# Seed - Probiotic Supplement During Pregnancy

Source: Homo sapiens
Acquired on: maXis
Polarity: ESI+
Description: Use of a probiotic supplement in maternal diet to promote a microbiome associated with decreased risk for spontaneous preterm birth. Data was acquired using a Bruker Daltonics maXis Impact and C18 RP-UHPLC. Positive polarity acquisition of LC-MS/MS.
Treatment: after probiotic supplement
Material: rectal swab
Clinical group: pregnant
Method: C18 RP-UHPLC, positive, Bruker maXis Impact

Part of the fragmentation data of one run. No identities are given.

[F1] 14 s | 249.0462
173.029 150 / 167.020 191 / 159.015 119 / 155.020 459 / 153.003 198 / 147.013 351 / 143.019 528 / 131.018 235 / 131.004 136 / 129.004 999 / 123.005 192 / 119.019 243 / 113.008 284 / 101.008 382

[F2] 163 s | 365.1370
365.137 282 / 363.162 999 / 306.159 77 / 305.158 507 / 131.003 47

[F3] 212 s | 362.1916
362.192 999 / 360.194 63 / 359.679 139 / 233.067 63 / 189.041 80 / 127.041 63 / 89.059 71

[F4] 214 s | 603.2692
433.175 24 / 417.168 40 / 416.168 205 / 415.164 999 / 264.085 23 / 263.081 231 / 246.074 39 / 245.070 408 / 228.063 37 / 227.060 371

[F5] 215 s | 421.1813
401.177 33 / 384.169 60 / 383.164 251 / 355.172 62 / 337.161 86 / 251.089 58 / 249.093 35 / 234.079 95 / 233.077 999 / 217.086 61 / 205.085 67 / 187.072 36 / 173.061 74 / 167.070 124

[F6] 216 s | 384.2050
384.204 999 / 382.196 29 / 381.696 53 / 365.193 25 / 277.099 24 / 245.072 43 / 233.072 22 / 227.061 77 / 218.092 27 / 211.094 28 / 209.051 21 / 138.034 23 / 133.087 41 / 89.061 26

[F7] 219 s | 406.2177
406.217 999 / 403.706 14 / 403.207 25 / 337.106 12 / 275.092 12 / 251.082 18 / 243.121 11 / 233.069 15 / 207.060 15 / 177.111 13 / 163.025 10 / 133.086 19 / 105.034 15 / 89.060 18

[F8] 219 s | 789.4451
789.446 999 / 789.266 9 / 789.163 7

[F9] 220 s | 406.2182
406.218 999 / 206.120 187 / 179.002 209 / 149.060 160 / 105.070 173 / 105.033 185

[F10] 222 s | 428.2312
428.231 999 / 426.224 8 / 425.724 36 / 425.223 38 / 383.190 8 / 321.125 13 / 277.098 15 / 251.085 8 / 233.074 15 / 207.057 10 / 196.087 8 / 177.112 13 / 133.087 7 / 89.059 7

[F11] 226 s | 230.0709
215.024 166 / 197.013 475 / 179.003 803 / 165.995 108 / 163.029 61 / 161.995 62 / 160.992 999 / 149.061 278 / 147.984 128 / 145.017 110 / 117.002 61 / 105.034 826 / 100.992 86 / 77.039 91

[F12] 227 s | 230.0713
215.025 138 / 197.014 494 / 184.005 62 / 180.004 45 / 179.002 729 / 165.995 93 / 160.992 999 / 149.061 201 / 147.986 153 / 145.019 82 / 117.002 110 / 105.035 828 / 100.991 52 / 77.039 85

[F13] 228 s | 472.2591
472.259 999 / 470.251 9 / 469.751 19 / 469.250 27 / 447.242 7 / 265.142 20 / 264.129 21 / 263.127 137 / 262.118 11 / 261.112 53 / 233.077 45 / 155.068 8 / 133.088 10 / 89.060 9

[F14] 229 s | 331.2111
331.211 999 / 329.195 129 / 261.114 17 / 247.091 18 / 225.049 15 / 160.989 24 / 150.064 17 / 149.061 42 / 105.033 33

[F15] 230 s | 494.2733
494.272 999 / 492.270 7 / 491.767 19 / 491.264 18 / 301.103 5 / 283.084 7 / 233.070 8 / 144.080 5 / 133.088 11 / 89.062 6

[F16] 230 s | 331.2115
331.212 999 / 329.198 228 / 160.994 43 / 149.064 84

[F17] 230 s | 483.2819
481.268 142 / 391.194 119 / 331.180 101 / 277.107 261 / 249.045 99 / 233.081 397 / 221.143 162 / 177.113 691 / 166.092 124 / 144.079 276 / 134.091 142 / 133.087 999 / 131.072 132 / 89.060 443

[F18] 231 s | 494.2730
494.272 999 / 491.263 25 / 315.235 16 / 269.043 30 / 267.057 27 / 233.078 54 / 149.062 24

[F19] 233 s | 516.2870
516.287 999 / 514.278 7 / 513.782 8 / 513.278 16 / 307.145 5 / 306.143 14 / 305.140 36 / 233.079 11 / 211.168 5 / 196.088 6 / 193.163 5 / 133.089 11

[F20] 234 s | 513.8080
371.138 198 / 333.070 433 / 306.142 311 / 305.140 999 / 233.080 723 / 221.140 189 / 211.168 318 / 193.161 522 / 137.100 265 / 133.086 380

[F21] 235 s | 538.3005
538.300 999 / 536.304 9 / 535.796 14 / 535.288 16 / 477.248 14 / 355.044 8 / 333.067 28 / 233.081 9 / 144.079 7 / 133.085 7 / 89.061 9

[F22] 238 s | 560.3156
560.316 999 / 558.311 9 / 557.313 7 / 349.201 10 / 349.161 6 / 337.110 44 / 277.108 12 / 233.080 20 / 133.084 6

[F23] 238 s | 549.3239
547.292 49 / 375.204 27 / 338.115 146 / 337.109 999 / 233.082 191 / 221.142 36 / 177.117 68 / 166.094 62 / 144.079 58 / 133.086 117 / 89.062 96

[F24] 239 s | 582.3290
582.328 999 / 579.826 9 / 579.318 17 / 383.167 6 / 269.084 6 / 268.086 7 / 177.115 8 / 166.093 6 / 133.089 11 / 124.041 6

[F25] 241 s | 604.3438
604.343 999 / 601.852 7 / 601.332 16 / 144.079 5 / 133.090 8

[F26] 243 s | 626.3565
626.357 999 / 624.046 129 / 623.853 11 / 623.348 14 / 623.041 433 / 622.036 25 / 542.018 13 / 541.016 58 / 478.997 14 / 477.993 10 / 477.005 14 / 413.983 11 / 331.959 10 / 89.062 13

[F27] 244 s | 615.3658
613.357 313 / 612.334 319 / 337.113 235 / 335.096 165 / 221.148 190 / 177.114 590 / 144.081 958 / 133.088 830 / 89.061 999

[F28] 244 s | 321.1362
321.136 999 / 305.183 52 / 199.095 32 / 149.058 32

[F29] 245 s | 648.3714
648.372 999 / 645.857 8 / 645.344 11 / 365.133 7 / 338.117 17 / 337.110 104 / 177.116 7 / 144.081 10 / 134.092 7 / 133.090 8

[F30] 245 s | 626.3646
626.359 132 / 624.043 267 / 623.040 999 / 622.040 51 / 559.029 25 / 541.018 115 / 540.017 26 / 478.000 35 / 133.089 44 / 124.082 22

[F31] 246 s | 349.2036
349.204 999 / 347.191 65 / 347.151 30 / 333.205 48 / 331.194 57 / 245.117 29 / 207.102 35 / 167.040 27 / 160.994 40 / 149.060 67 / 105.035 34 / 99.046 32

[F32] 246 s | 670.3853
670.384 999 / 667.380 13 / 349.209 9 / 177.114 13 / 144.080 19 / 133.088 9 / 89.064 6

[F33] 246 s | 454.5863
452.914 999 / 452.280 333 / 452.247 257 / 277.100 434 / 233.078 389

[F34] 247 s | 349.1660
349.164 999 / 347.185 198 / 347.149 128 / 333.207 202 / 251.128 120 / 207.104 229 / 205.086 122 / 149.060 156 / 147.082 131

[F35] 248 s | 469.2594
469.259 999 / 467.257 545 / 233.079 72 / 196.087 87 / 89.062 61

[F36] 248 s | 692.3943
692.394 999 / 407.202 23 / 379.211 21 / 377.194 22 / 349.161 19 / 233.078 36 / 177.112 32 / 133.088 51 / 89.060 36

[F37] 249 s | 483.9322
483.935 999 / 482.261 176 / 481.929 221 / 481.283 46 / 481.239 62 / 233.076 70 / 177.114 47 / 144.077 63 / 89.059 70

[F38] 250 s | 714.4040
714.406 999 / 711.366 26 / 162.923 26 / 133.085 26

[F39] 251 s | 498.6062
498.605 999 / 496.964 141 / 496.930 213 / 496.596 199 / 233.082 105 / 177.114 238 / 144.077 153 / 133.086 118 / 89.060 143

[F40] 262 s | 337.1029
337.103 290 / 335.217 137 / 335.182 999 / 277.176 256 / 273.098 61 / 255.089 78 / 237.078 109 / 167.069 52

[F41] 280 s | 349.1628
349.162 999 / 347.181 39 / 347.143 57 / 233.076 48 / 149.062 28

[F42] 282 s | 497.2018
497.199 453 / 495.214 75 / 494.326 84 / 438.185 73 / 437.180 549 / 377.157 284 / 275.089 209 / 261.109 999 / 259.094 405 / 257.116 149 / 197.094 95 / 175.111 208 / 133.102 142 / 105.070 82

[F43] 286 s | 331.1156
331.116 999 / 179.003 50 / 149.060 135 / 119.087 65 / 107.088 62 / 105.034 90 / 98.978 48 / 95.085 63

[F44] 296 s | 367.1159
367.116 999 / 365.232 142 / 365.193 74 / 365.135 252 / 247.088 69 / 229.076 164 / 217.074 50 / 211.069 124 / 199.068 74 / 173.057 52 / 137.097 57 / 107.090 51

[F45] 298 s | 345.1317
345.131 168 / 228.223 23 / 227.221 133 / 226.217 999 / 163.076 38 / 149.061 23 / 135.046 30 / 105.034 97

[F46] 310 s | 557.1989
557.199 999 / 555.296 53 / 425.122 58 / 353.101 100 / 337.104 208 / 335.223 123 / 149.063 57 / 121.106 55

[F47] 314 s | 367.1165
367.116 999 / 365.224 82 / 365.137 175 / 279.067 60 / 195.103 63 / 149.061 55 / 135.044 126 / 105.070 60 / 81.067 53

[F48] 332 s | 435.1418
435.141 999 / 433.261 359 / 433.177 77 / 417.260 48 / 403.243 61 / 249.145 71

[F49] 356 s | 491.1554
476.112 170 / 475.108 576 / 389.093 65 / 371.082 245 / 335.100 112 / 334.098 999 / 267.056 102 / 249.045 102 / 197.014 84 / 179.003 127 / 160.992 174 / 150.064 96 / 149.061 913 / 105.034 591

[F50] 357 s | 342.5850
283.028 121 / 265.017 140 / 239.003 96 / 220.990 159 / 212.985 154 / 204.972 73 / 194.975 102 / 182.976 78 / 176.999 64 / 149.061 656 / 106.037 85 / 105.034 999 / 81.035 58 / 77.039 62

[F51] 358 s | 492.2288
476.113 126 / 475.110 546 / 389.093 77 / 371.083 269 / 335.101 99 / 334.098 899 / 285.068 85 / 267.055 93 / 249.045 133 / 179.003 101 / 160.992 181 / 150.065 141 / 149.061 999 / 105.034 650

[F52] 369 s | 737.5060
737.507 999 / 735.478 6 / 735.330 16 / 734.431 5 / 734.326 34 / 675.310 5 / 674.304 17 / 673.296 5 / 494.245 10 / 433.212 6 / 421.169 8 / 337.107 15 / 157.103 8 / 149.060 6

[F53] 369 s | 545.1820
545.182 999 / 543.370 100 / 543.329 115 / 403.241 51 / 377.174 55 / 337.106 627 / 233.078 139 / 149.137 52 / 149.062 135 / 147.044 145 / 119.051 74 / 105.034 63

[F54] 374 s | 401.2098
401.209 999 / 347.156 21 / 346.151 61 / 345.149 348 / 289.083 66 / 271.072 103 / 243.109 15 / 215.026 18 / 197.018 17 / 179.001 21 / 160.993 29 / 149.065 30 / 115.960 19

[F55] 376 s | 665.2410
663.432 140 / 353.130 25 / 352.127 198 / 351.124 999 / 339.113 34 / 338.112 172 / 337.108 863 / 335.129 50

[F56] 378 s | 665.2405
665.247 33 / 663.432 999 / 663.333 78 / 662.394 43 / 625.354 34 / 405.177 24 / 358.151 20 / 357.153 85 / 352.127 25 / 351.122 122 / 337.106 96

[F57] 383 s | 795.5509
795.552 999 / 793.971 7 / 793.490 11 / 793.446 12 / 792.971 8 / 792.477 9 / 481.222 7 / 337.105 9 / 321.162 5 / 211.133 7

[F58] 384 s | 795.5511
795.550 999 / 793.474 5 / 792.981 7 / 792.482 11 / 337.111 7 / 265.097 7

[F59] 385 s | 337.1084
337.107 999 / 335.226 64 / 335.195 106 / 317.182 63 / 197.020 62 / 105.035 53

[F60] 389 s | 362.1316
215.028 40 / 197.016 97 / 179.004 198 / 164.080 46 / 163.078 390 / 160.994 215 / 106.038 69 / 105.035 999 / 77.040 28

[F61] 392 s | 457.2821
457.282 999 / 455.198 39 / 454.196 110 / 416.359 10 / 387.177 7 / 369.169 30 / 351.151 31 / 333.145 33 / 313.165 13 / 195.127 7 / 172.945 26 / 154.935 22 / 136.924 55 / 105.035 7

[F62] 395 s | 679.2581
676.913 37 / 676.409 75 / 366.144 233 / 365.140 999 / 355.220 39 / 339.162 63 / 338.210 38 / 338.114 48 / 337.209 171 / 337.109 320 / 335.225 68 / 320.204 37 / 319.199 114 / 163.079 32

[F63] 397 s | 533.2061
521.153 130 / 504.147 280 / 503.143 899 / 400.120 76 / 399.116 328 / 382.109 86 / 381.106 387 / 362.131 537 / 301.112 226 / 179.004 116 / 164.081 116 / 163.078 999 / 160.993 143 / 105.035 908

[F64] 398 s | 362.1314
243.102 111 / 215.026 50 / 197.015 114 / 180.007 20 / 179.004 194 / 164.080 49 / 163.078 485 / 160.994 259 / 106.038 70 / 105.035 999 / 77.040 20

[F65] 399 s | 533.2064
521.155 102 / 504.146 218 / 503.143 802 / 399.116 326 / 382.110 89 / 381.106 376 / 362.132 430 / 301.113 210 / 179.004 108 / 164.081 125 / 163.077 999 / 160.993 140 / 149.062 83 / 105.035 879

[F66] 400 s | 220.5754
215.026 147 / 197.015 292 / 179.003 417 / 165.996 61 / 161.998 79 / 160.994 544 / 147.985 115 / 132.977 43 / 106.039 136 / 105.035 999 / 95.048 48 / 77.041 70

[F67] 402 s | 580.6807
580.677 999 / 579.007 110 / 578.872 15 / 578.670 140 / 578.369 23 / 495.259 15 / 451.233 19 / 407.209 22 / 247.208 14 / 177.113 24 / 133.088 49 / 121.067 23 / 102.069 12 / 89.061 33

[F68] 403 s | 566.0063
566.002 999 / 564.331 143 / 563.996 149 / 495.261 19 / 451.235 19 / 407.208 20 / 363.183 12 / 247.208 21 / 177.114 16 / 165.094 12 / 133.087 38 / 124.082 10 / 121.067 24 / 89.061 33

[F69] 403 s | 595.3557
595.354 999 / 593.682 88 / 593.344 79 / 592.417 9 / 495.260 12 / 451.236 16 / 247.211 13 / 243.122 11 / 221.143 9 / 177.112 18 / 144.078 10 / 133.087 33 / 121.067 14 / 89.061 18

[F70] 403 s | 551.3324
551.326 999 / 549.655 149 / 549.320 194 / 495.260 15 / 451.235 26 / 407.207 28 / 271.157 11 / 247.207 22 / 233.071 11 / 177.114 27 / 133.087 46 / 124.083 16 / 121.067 32 / 89.061 24

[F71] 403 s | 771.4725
771.468 999 / 769.474 7 / 768.962 11 / 768.460 11 / 291.235 15 / 247.208 16 / 177.115 18 / 165.094 7 / 155.101 6 / 133.088 36 / 124.082 7 / 121.067 10 / 102.069 6 / 89.061 14

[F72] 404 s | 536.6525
536.651 999 / 534.980 156 / 534.847 42 / 534.646 212 / 534.341 55 / 495.261 20 / 451.236 30 / 407.208 24 / 271.155 19 / 247.209 16 / 177.115 23 / 133.088 45 / 121.067 40 / 89.062 30

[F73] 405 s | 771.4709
771.468 999 / 769.469 6 / 768.961 13 / 768.462 13 / 291.235 9 / 247.209 12 / 177.115 11 / 133.088 25 / 121.067 6 / 102.069 5 / 89.061 11

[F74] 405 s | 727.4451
727.442 999 / 725.438 6 / 724.936 10 / 724.433 12 / 291.236 11 / 247.208 15 / 177.115 13 / 165.094 5 / 133.088 29 / 124.083 8 / 121.066 8 / 102.069 6 / 89.061 13

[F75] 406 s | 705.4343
705.432 999 / 703.427 7 / 702.927 11 / 702.421 14 / 366.146 6 / 365.142 32 / 291.238 8 / 247.210 12 / 177.116 10 / 133.089 21 / 124.083 5 / 121.067 9 / 89.061 11

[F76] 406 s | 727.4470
727.446 999 / 724.941 12 / 724.437 15 / 291.237 7 / 247.210 10 / 177.115 9 / 133.088 20 / 89.061 8

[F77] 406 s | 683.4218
683.419 999 / 681.413 5 / 680.913 12 / 680.411 15 / 640.364 6 / 291.237 8 / 247.210 11 / 177.116 9 / 133.089 21 / 124.083 5 / 121.067 9 / 102.069 6 / 89.062 11

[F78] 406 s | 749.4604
749.459 999 / 747.454 5 / 746.952 12 / 746.449 12 / 705.431 8 / 691.398 5 / 683.922 13 / 683.420 14 / 291.236 7 / 247.211 7 / 177.116 11 / 133.088 21 / 124.083 5 / 89.062 12

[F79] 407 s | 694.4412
691.407 243 / 669.889 151 / 669.389 207 / 662.409 318 / 661.909 841 / 661.405 999 / 495.265 152 / 451.237 218 / 407.212 169 / 247.210 217 / 177.116 143 / 144.080 181 / 133.089 330 / 89.062 171

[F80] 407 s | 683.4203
683.419 999 / 681.414 8 / 680.910 11 / 680.410 15 / 291.238 5 / 247.211 9 / 177.115 8 / 133.089 15 / 121.067 6 / 89.062 10

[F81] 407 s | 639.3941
639.392 999 / 637.385 7 / 636.886 12 / 636.383 18 / 596.338 7 / 291.236 6 / 247.211 9 / 177.116 7 / 133.089 16 / 121.068 7 / 89.062 9

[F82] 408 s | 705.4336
705.432 999 / 703.427 8 / 703.095 6 / 702.925 9 / 702.424 13 / 639.896 10 / 639.393 11 / 366.143 13 / 365.142 81 / 291.237 7 / 247.210 8 / 177.116 6 / 133.089 18 / 89.061 8

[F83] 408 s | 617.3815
617.379 999 / 615.374 8 / 614.871 14 / 614.371 21 / 574.325 7 / 540.016 10 / 291.236 7 / 247.210 11 / 177.115 7 / 165.095 5 / 133.089 17 / 121.067 11 / 89.061 10

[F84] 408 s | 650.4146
647.383 158 / 625.864 146 / 625.362 202 / 618.380 252 / 617.880 655 / 617.379 999 / 495.263 142 / 451.239 195 / 407.212 137 / 337.112 96 / 247.209 129 / 177.115 90 / 133.088 198 / 89.062 149

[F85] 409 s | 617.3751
617.374 999 / 615.369 7 / 614.868 16 / 614.366 19 / 574.319 6 / 558.021 6 / 540.011 15 / 291.234 6 / 247.208 7 / 177.114 5 / 133.087 14 / 121.066 8 / 89.061 10

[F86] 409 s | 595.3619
595.361 999 / 593.354 9 / 592.855 16 / 592.352 23 / 552.305 6 / 247.208 8 / 133.088 12 / 121.066 10 / 89.061 8

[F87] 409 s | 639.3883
639.387 999 / 637.380 8 / 636.881 12 / 636.380 19 / 573.346 6 / 365.139 8 / 291.234 5 / 247.208 8 / 177.113 7 / 133.088 14 / 121.065 8 / 89.061 9

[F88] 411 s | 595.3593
595.359 999 / 593.352 9 / 592.850 13 / 592.352 21 / 247.206 7 / 177.113 8 / 147.082 6 / 133.087 17 / 121.066 8 / 89.061 7

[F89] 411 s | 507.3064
507.305 999 / 505.299 13 / 504.797 23 / 504.298 34 / 444.232 6 / 375.201 7 / 287.149 8 / 247.208 9 / 165.092 9 / 147.081 8 / 133.087 14 / 124.083 8 / 121.066 24 / 89.061 18

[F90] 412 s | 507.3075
507.307 999 / 505.305 16 / 504.801 32 / 504.299 44 / 451.234 8 / 407.207 7 / 379.165 7 / 287.151 9 / 243.121 7 / 233.073 8 / 199.096 11 / 133.088 13 / 121.066 19 / 89.060 13

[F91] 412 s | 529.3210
529.320 999 / 527.319 26 / 526.984 6 / 526.814 25 / 526.645 20 / 526.314 30 / 486.259 6 / 419.229 6 / 415.289 7 / 347.168 6 / 243.122 6 / 133.087 12 / 121.065 14 / 89.061 11
